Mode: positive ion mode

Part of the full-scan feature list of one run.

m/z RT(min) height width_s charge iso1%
162.1 0.05 2.5e2 1 - -
183.0 0.05 2.3e3 4 - -
110.0 0.07 3.0e2 2 - -
110.0 0.09 2.8e2 3 - -
183.0 0.10 2.1e3 1 - -
183.0 0.11 2.1e3 6 - -
184.0 0.12 2.3e2 1 - -
162.1 0.21 2.5e2 1 - -
160.0 0.25 2.3e2 1 - -
157.0 0.26 2.4e2 4 - -
89.5 0.28 2.4e2 2 - -
89.5 0.29 2.4e2 2 - -
89.5 0.32 2.4e2 3 - -
184.0 0.37 2.5e2 3 - -
89.5 0.39 2.4e2 3 - -
160.0 0.39 2.6e2 2 - -
183.0 0.41 1.9e3 2 - -
157.0 0.41 2.7e2 2 - -
83.1 0.41 2.3e2 12 - -
184.0 0.45 2.6e2 1 - -
183.0 0.46 2.0e3 2 - -
183.0 0.46 2.0e3 0 - -
183.0 0.47 2.1e3 1 1 12
160.0 0.47 2.7e2 4 - -
183.0 0.49 2.1e3 1 - -
187.0 0.49 2.4e2 4 - -
183.0 0.49 2.1e3 2 1 13
81.5 0.52 2.3e2 2 - -
183.0 0.54 1.8e3 1 - -
160.0 0.55 2.7e2 2 - -
183.0 0.55 1.6e3 1 - -
183.0 0.58 1.5e3 2 - -
83.1 0.60 2.5e2 1 - -
183.0 0.60 1.5e3 2 - -
183.0 0.62 1.7e3 2 - -
83.1 0.67 2.6e2 2 - -
183.0 0.67 1.6e3 6 - -
192.0 0.71 4.6e2 3 - -
114.0 0.74 3.0e2 22 - -
183.0 0.75 1.7e3 9 - -
173.0 0.81 8.3e2 2 - -
183.0 0.88 1.4e3 0 - -
183.0 0.92 1.5e3 8 - -
157.0 0.92 2.6e2 2 - -
187.0 0.93 5.4e2 51 - -
114.0 0.97 2.9e2 16 - -
160.0 0.98 2.3e2 1 - -
170.0 0.98 2.9e2 14 - -
89.5 1.00 2.3e2 1 - -
155.0 1.00 3.1e2 3 - -
83.1 1.00 2.7e2 11 - -
155.0 1.11 2.5e2 6 - -
83.1 1.16 2.6e2 6 - -
170.0 1.22 2.5e2 6 - -
83.1 1.27 2.6e2 20 - -
114.0 1.28 2.3e2 7 - -
183.0 1.31 1.3e3 12 - -
114.0 1.43 2.3e2 3 - -
183.0 1.53 1.3e3 6 - -
183.0 1.62 1.2e3 23 - -
170.0 1.66 2.9e2 24 - -
129.0 1.70 2.8e2 34 - -
185.0 1.81 2.8e2 5 - -
170.0 1.83 3.2e2 9 - -
194.1 1.86 4.1e2 19 - -
129.0 1.87 3.2e2 35 - -
185.0 1.88 2.4e2 2 - -
114.0 1.89 2.6e2 3 - -
185.0 1.89 2.4e2 2 - -
155.0 2.01 3.2e2 40 - -
185.0 2.07 2.3e2 0 - -
194.1 2.26 3.2e2 13 - -
170.0 2.31 3.3e2 31 - -
129.0 2.43 2.6e2 4 - -
194.1 2.50 2.4e2 9 - -
83.1 2.54 3.4e2 39 - -
129.0 2.55 2.6e2 5 - -
194.1 2.56 2.3e2 1 - -
194.1 2.58 2.3e2 6 - -
129.0 2.60 2.6e2 3 - -
194.1 2.75 2.3e2 2 - -
129.0 2.79 2.7e2 2 - -
194.1 2.80 2.5e2 4 - -
155.0 2.83 3.3e2 72 - -
240.2 2.93 3.3e2 3 - -
195.1 2.93 3.6e2 3 - -
129.0 2.95 2.3e2 1 - -
194.1 3.01 2.5e2 1 - -
170.0 3.08 3.4e2 62 - -
60.0 3.14 2.3e2 2 - -
194.1 3.16 2.3e2 2 - -
60.0 3.18 2.7e2 2 - -
194.1 3.20 2.5e2 3 - -
60.0 3.33 2.6e2 2 - -
142.0 3.37 2.3e2 1 - -
60.0 3.39 2.4e2 4 - -
162.1 3.40 2.3e2 1 - -
142.0 3.44 2.4e2 2 - -
60.0 3.46 2.6e2 5 - -
142.0 3.48 3.0e2 2 - -
239.1 3.50 3.6e2 3 - -
187.0 3.65 3.0e2 3 - -
187.0 3.74 3.0e2 5 - -
187.0 3.76 2.9e2 6 - -
60.0 3.83 3.1e2 3 - -
170.0 3.88 2.7e2 3 - -
187.0 3.90 3.4e2 9 - -
300.2 3.94 3.5e2 3 - -
283.2 3.94 3.1e2 2 - -
162.1 3.98 2.4e2 1 - -
170.0 4.03 3.0e2 6 - -
187.0 4.07 2.6e2 17 - -
200.0 4.27 2.6e2 2 - -
327.2 4.30 2.8e2 2 - -
344.2 4.30 8.3e2 2 - -
187.0 4.31 2.3e2 2 - -
170.0 4.34 2.8e2 22 - -
187.0 4.47 2.6e2 8 - -
155.0 4.52 2.4e2 2 - -
155.0 4.60 2.6e2 10 - -
389.3 4.61 2.5e2 1 - -
187.0 4.61 3.0e2 9 - -
388.3 4.62 1.1e3 2 - -
371.2 4.62 2.9e2 1 - -
187.0 4.66 2.5e2 1 - -
170.0 4.68 2.8e2 22 - -
187.0 4.70 2.6e2 4 - -
223.2 4.71 2.8e2 2 - -
187.0 4.79 2.6e2 7 - -
170.0 4.80 2.6e2 5 - -
432.3 4.89 9.9e2 2 1 26
170.0 4.90 2.4e2 6 - -
155.0 4.93 2.4e2 12 - -
187.0 4.93 2.3e2 2 - -
162.1 4.95 2.4e2 1 - -
170.0 4.99 2.5e2 3 - -
194.1 5.04 2.4e2 1 - -
162.1 5.04 2.4e2 1 - -
187.0 5.05 2.5e2 12 - -
188.1 5.09 3.4e2 4 - -
170.0 5.09 2.7e2 14 - -
233.2 5.09 2.9e2 4 - -
170.1 5.10 2.8e2 2 - -
155.0 5.11 2.3e2 1 - -
122.1 5.13 2.4e2 1 - -
267.2 5.13 2.9e2 2 - -
284.2 5.14 4.7e2 3 - -
476.3 5.15 5.4e2 2 - -
162.1 5.15 2.3e2 3 - -
162.1 5.22 2.6e2 2 - -
155.0 5.23 2.5e2 3 - -
187.0 5.23 2.5e2 1 - -
187.0 5.27 2.6e2 3 - -
162.1 5.27 2.6e2 5 - -
155.0 5.29 2.4e2 6 - -
187.0 5.33 2.5e2 5 - -
170.0 5.37 2.7e2 6 - -
520.3 5.38 4.1e2 2 - -
187.0 5.41 2.3e2 3 - -
170.0 5.41 2.8e2 16 - -
200.0 5.43 2.7e2 6 - -
155.0 5.43 2.4e2 7 - -
122.1 5.46 2.3e2 4 - -
162.1 5.49 2.5e2 1 - -
187.0 5.49 2.3e2 4 - -
122.1 5.51 2.4e2 2 - -
200.0 5.51 2.8e2 2 - -
162.1 5.54 2.4e2 9 - -
200.0 5.58 3.0e2 10 - -
122.1 5.58 2.9e2 4 - -
155.0 5.59 2.4e2 2 - -
564.4 5.61 3.0e2 1 - -
187.0 5.62 2.7e2 2 - -
155.0 5.64 2.4e2 2 - -
114.1 5.66 3.9e2 11 - -
155.0 5.71 2.4e2 5 - -
187.0 5.71 2.4e2 4 - -
187.0 5.77 2.5e2 4 - -
200.0 5.78 2.7e2 4 - -
170.0 5.84 2.5e2 12 - -
155.0 5.86 2.4e2 4 - -
200.0 5.90 3.2e2 11 - -
187.0 5.92 2.3e2 3 - -
155.0 5.94 2.8e2 2 - -
187.0 5.97 2.3e2 4 - -
162.1 5.99 2.4e2 11 - -
170.0 6.02 2.6e2 16 - -
187.0 6.07 2.4e2 6 - -
162.1 6.12 2.5e2 2 - -
200.0 6.14 2.7e2 8 - -
187.0 6.14 2.4e2 3 - -
122.1 6.18 2.4e2 6 - -
162.1 6.18 2.4e2 4 - -
187.0 6.21 2.5e2 2 - -
162.1 6.21 2.4e2 1 - -
200.0 6.24 3.1e2 32 - -
162.1 6.24 2.4e2 0 - -
170.0 6.25 2.5e2 8 - -
187.0 6.29 2.7e2 5 - -
155.0 6.34 2.3e2 2 - -
185.1 6.36 8.0e2 4 - -
163.1 6.37 9.8e2 4 - -
187.0 6.40 2.4e2 4 - -
185.1 6.44 2.8e2 2 - -
162.1 6.46 2.4e2 7 - -
170.0 6.47 2.7e2 10 - -
187.0 6.53 2.9e2 12 - -
162.1 6.55 2.8e2 11 - -
155.0 6.60 2.4e2 1 - -
183.0 6.61 2.6e2 4 - -
172.0 6.64 3.4e2 138 - -
170.0 6.68 2.6e2 7 - -
187.0 6.71 2.4e2 2 - -
200.0 6.76 2.9e2 5 - -
162.1 6.78 2.3e2 7 - -
183.0 6.81 2.5e2 4 - -
207.2 6.85 4.0e2 2 - -
162.1 6.87 2.3e2 2 - -
162.1 6.92 2.5e2 7 - -
155.0 6.92 2.4e2 2 - -
200.0 6.92 3.0e2 8 - -
183.0 6.94 3.2e2 11 - -
200.0 6.99 3.0e2 16 - -
187.0 7.06 2.6e2 14 - -
331.2 7.09 2.4e2 1 - -
162.1 7.09 2.9e2 10 - -
170.0 7.10 3.0e2 18 - -
309.2 7.14 3.8e2 8 - -
233.1 7.17 2.4e2 2 - -
183.0 7.25 2.6e2 3 - -
162.1 7.25 2.8e2 8 - -
312.2 7.26 5.3e2 3 - -
183.0 7.32 2.4e2 0 - -
162.1 7.37 2.6e2 4 - -
183.0 7.39 2.6e2 7 - -
200.0 7.44 3.9e2 14 - -
187.0 7.45 2.9e2 4 - -
187.0 7.54 3.1e2 32 - -
162.1 7.56 2.9e2 18 - -
183.0 7.61 2.3e2 2 - -
183.0 7.67 2.4e2 1 - -
162.1 7.75 2.7e2 5 - -
200.0 7.76 2.9e2 24 - -
214.1 7.76 3.1e2 20 - -
162.1 7.86 2.8e2 7 - -
200.0 7.87 2.6e2 1 - -
162.1 7.93 2.6e2 10 - -
187.0 8.06 2.8e2 7 - -
230.2 8.11 2.4e2 2 - -
550.3 8.12 4.4e2 2 - -
528.4 8.13 2.8e2 1 - -
162.1 8.15 2.6e2 7 - -
214.1 8.17 3.6e2 116 - -
187.0 8.19 3.2e2 4 - -
162.1 8.24 2.9e2 19 - -
200.0 8.25 3.2e2 22 - -
216.2 8.32 2.7e2 2 - -
187.0 8.39 3.5e2 22 - -
162.1 8.60 2.8e2 24 - -
200.0 8.64 3.8e2 33 - -
191.1 8.75 3.4e2 4 - -
213.1 8.75 4.6e2 4 - -
212.1 8.80 5.1e2 4 - -
211.1 8.81 3.0e3 3 - -
233.1 8.81 3.6e2 3 - -
172.0 8.85 3.3e2 25 - -
162.1 9.02 2.7e2 12 - -
227.2 9.04 3.3e2 2 - -
244.2 9.04 2.0e3 3 1 22
266.2 9.04 1.0e3 3 - -
226.2 9.04 1.8e3 3 - -
289.2 9.05 2.5e2 0 - -
211.1 9.10 2.6e2 4 - -
214.2 9.11 2.8e2 4 - -
172.0 9.12 3.7e2 42 - -
162.1 9.26 2.9e2 6 - -
368.3 9.29 2.4e2 2 - -
162.1 9.32 2.4e2 3 - -
162.1 9.39 2.8e2 3 - -
257.2 9.44 5.2e2 2 - -
185.0 9.45 2.5e2 1 - -
162.1 9.51 2.7e2 1 - -
170.0 9.59 3.7e2 164 - -
287.3 9.66 4.2e2 3 - -
200.0 9.73 3.4e2 29 - -
172.0 9.84 2.5e2 7 - -
111.0 10.01 2.6e2 3 - -
274.3 10.03 2.9e2 2 - -
183.0 10.03 3.2e2 4 - -
205.1 10.05 4.6e2 3 - -
214.1 10.07 2.9e2 13 - -
223.1 10.15 7.3e2 3 - -
228.2 10.17 1.5e3 11 - -
250.2 10.18 7.8e2 10 - -
158.2 10.19 5.7e2 3 - -
229.2 10.20 3.0e2 7 - -
172.0 10.24 2.8e2 39 - -
345.3 10.25 5.0e2 3 - -
111.0 10.27 2.4e2 1 - -
214.1 10.29 2.5e2 4 - -
185.0 10.31 2.3e2 1 - -
200.0 10.38 3.3e2 27 - -
228.2 10.39 2.4e2 1 - -
214.1 10.40 9.6e2 4 - -
111.0 10.42 2.3e2 2 - -
111.0 10.47 2.5e2 4 - -
343.3 10.50 2.8e2 2 - -
172.0 10.55 3.0e2 1 - -
111.0 10.57 2.6e2 1 - -
255.2 10.60 5.5e2 3 - -
111.0 10.62 2.7e2 1 - -
172.0 10.65 2.8e2 22 - -
111.0 10.70 2.6e2 4 - -
83.1 10.75 4.2e2 45 - -
214.1 10.77 3.1e2 7 - -
185.0 10.79 2.5e2 6 - -
230.2 10.81 3.3e2 3 - -
200.0 10.85 3.6e2 71 - -
185.0 10.89 2.4e2 2 - -
111.0 10.92 3.1e2 1 - -
214.1 10.97 2.8e2 18 - -
185.0 10.98 2.6e2 4 - -
172.0 11.00 2.6e2 7 - -
111.0 11.01 2.6e2 6 - -
111.0 11.07 2.4e2 2 - -
177.1 11.11 2.4e2 2 - -
172.0 11.13 2.7e2 4 - -
111.0 11.17 2.6e2 5 - -
172.0 11.20 2.7e2 3 - -
214.1 11.20 2.8e2 1 - -
214.1 11.25 2.6e2 6 - -
111.0 11.27 3.0e2 5 - -
172.0 11.29 2.4e2 6 - -
185.0 11.30 2.9e2 22 - -
179.1 11.35 3.4e2 4 - -
111.0 11.37 3.1e2 26 - -
214.1 11.42 2.9e2 7 - -
172.0 11.43 2.6e2 5 - -
479.2 11.47 3.7e2 3 - -
172.0 11.48 2.4e2 2 - -
185.0 11.48 2.5e2 7 - -
185.0 11.53 2.6e2 2 - -
172.0 11.55 2.4e2 2 - -
162.1 11.58 3.7e2 46 - -
333.2 11.64 8.0e2 2 - -
311.2 11.65 2.2e3 3 1 20
185.0 11.65 2.9e2 6 - -
172.0 11.67 2.4e2 1 - -
329.0 11.71 5.7e2 4 - -
327.0 11.71 5.1e2 4 - -
214.1 11.77 2.8e2 21 - -
401.2 11.78 2.1e3 3 - -
402.2 11.78 4.6e2 3 - -
423.2 11.79 8.2e2 3 - -
187.0 11.82 3.5e2 95 - -
172.0 11.89 2.5e2 2 - -
200.0 11.90 3.0e2 12 - -
214.1 11.93 2.6e2 12 - -
172.0 11.95 2.8e2 2 - -
185.0 12.00 3.4e2 23 - -
214.1 12.05 2.5e2 7 - -
111.0 12.07 3.8e2 47 - -
149.1 12.11 3.3e2 4 - -
131.0 12.22 2.9e2 4 - -
214.1 12.25 2.5e2 4 - -
295.2 12.33 1.3e3 3 1 21
170.0 12.34 3.2e2 67 - -
131.0 12.37 3.1e2 19 - -
200.0 12.39 2.5e2 1 - -
214.1 12.42 2.6e2 4 - -
415.2 12.43 6.9e2 3 1 32
460.3 12.43 5.0e2 3 - -
437.2 12.43 2.9e2 2 - -
299.3 12.45 3.9e2 5 - -
195.1 12.55 1.7e3 4 - -
251.1 12.55 1.3e3 4 1 22
200.0 12.55 2.6e2 3 - -
167.1 12.55 4.3e2 4 - -
200.0 12.59 2.6e2 3 - -
111.1 12.61 4.4e2 3 - -
199.2 12.62 7.5e2 4 - -
467.2 12.63 3.1e2 3 - -
214.1 12.66 2.5e2 8 - -
200.0 12.66 2.6e2 7 - -
131.0 12.67 3.0e2 9 - -
265.2 12.70 4.5e2 3 - -
507.2 12.70 1.2e3 4 1 37
503.2 12.70 4.0e2 4 - -
502.2 12.71 1.2e3 3 - -
467.2 12.71 4.3e2 4 - -
485.2 12.73 3.8e2 3 - -
131.0 12.75 2.6e2 5 - -
200.0 12.82 2.3e2 3 - -
131.0 12.85 2.4e2 5 - -
214.1 12.87 2.8e2 2 - -
200.0 12.87 2.5e2 1 - -
200.0 12.89 2.9e2 1 - -
376.3 12.93 2.5e2 1 - -
131.0 12.93 2.5e2 3 - -
214.1 12.97 2.3e2 4 - -
